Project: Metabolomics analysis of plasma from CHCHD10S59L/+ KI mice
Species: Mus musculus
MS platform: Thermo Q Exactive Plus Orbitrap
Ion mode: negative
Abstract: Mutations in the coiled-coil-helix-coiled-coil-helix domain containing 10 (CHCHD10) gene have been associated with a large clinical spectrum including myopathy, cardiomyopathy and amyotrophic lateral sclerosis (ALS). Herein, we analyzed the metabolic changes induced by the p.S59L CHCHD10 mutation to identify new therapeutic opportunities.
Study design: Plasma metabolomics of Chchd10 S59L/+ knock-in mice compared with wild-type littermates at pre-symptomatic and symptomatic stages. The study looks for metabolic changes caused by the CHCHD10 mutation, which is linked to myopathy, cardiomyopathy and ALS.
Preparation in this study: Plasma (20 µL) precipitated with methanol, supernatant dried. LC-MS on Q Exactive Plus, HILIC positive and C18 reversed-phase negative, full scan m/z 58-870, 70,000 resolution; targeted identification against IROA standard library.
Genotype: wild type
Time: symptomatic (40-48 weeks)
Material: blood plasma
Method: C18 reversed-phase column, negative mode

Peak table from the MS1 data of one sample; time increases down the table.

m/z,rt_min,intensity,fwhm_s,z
115.039,9.71,1.6e5,67,-
211.083,9.72,3.7e5,4,-
454.239,9.72,3.0e5,2,-
431.122,9.72,2.3e5,3,-
310.007,9.72,1.9e5,2,-
255.073,9.72,2.5e5,5,-
386.029,9.72,1.6e5,4,-
407.025,9.73,4.1e5,6,-
295.167,9.73,2.7e5,3,-
361.151,9.73,2.4e5,5,-
187.031,9.73,2.8e5,4,-
111.019,9.73,2.3e5,2,-
96.959,9.74,3.3e5,25,-
413.042,9.74,3.3e5,5,-
289.023,9.74,3.3e5,5,-
317.124,9.74,1.8e5,8,-
339.038,9.74,1.1e6,6,1
318.204,9.74,4.8e5,3,-
482.217,9.74,1.9e5,3,-
257.103,9.74,1.7e5,4,-
475.013,9.74,1.7e5,6,-
269.036,9.74,1.6e5,6,-
188.010,9.76,3.7e5,7,-
269.140,9.76,2.4e5,6,-
258.135,9.76,8.6e5,3,1
299.162,9.76,5.0e5,8,1
118.926,9.76,3.3e5,1,-
141.091,9.76,1.9e5,13,-
213.074,9.77,4.1e5,8,-
254.995,9.78,1.8e5,6,-
353.209,9.78,8.8e5,3,1
189.002,9.78,2.8e5,6,-
271.130,9.79,4.6e5,9,1
357.240,9.79,2.6e5,4,1
255.124,9.80,9.2e5,5,-
162.055,9.81,3.6e5,3,-
226.145,9.81,3.2e5,3,1
146.089,9.81,2.6e5,9,-
277.106,9.81,1.8e5,3,-
259.119,9.81,7.0e5,4,-
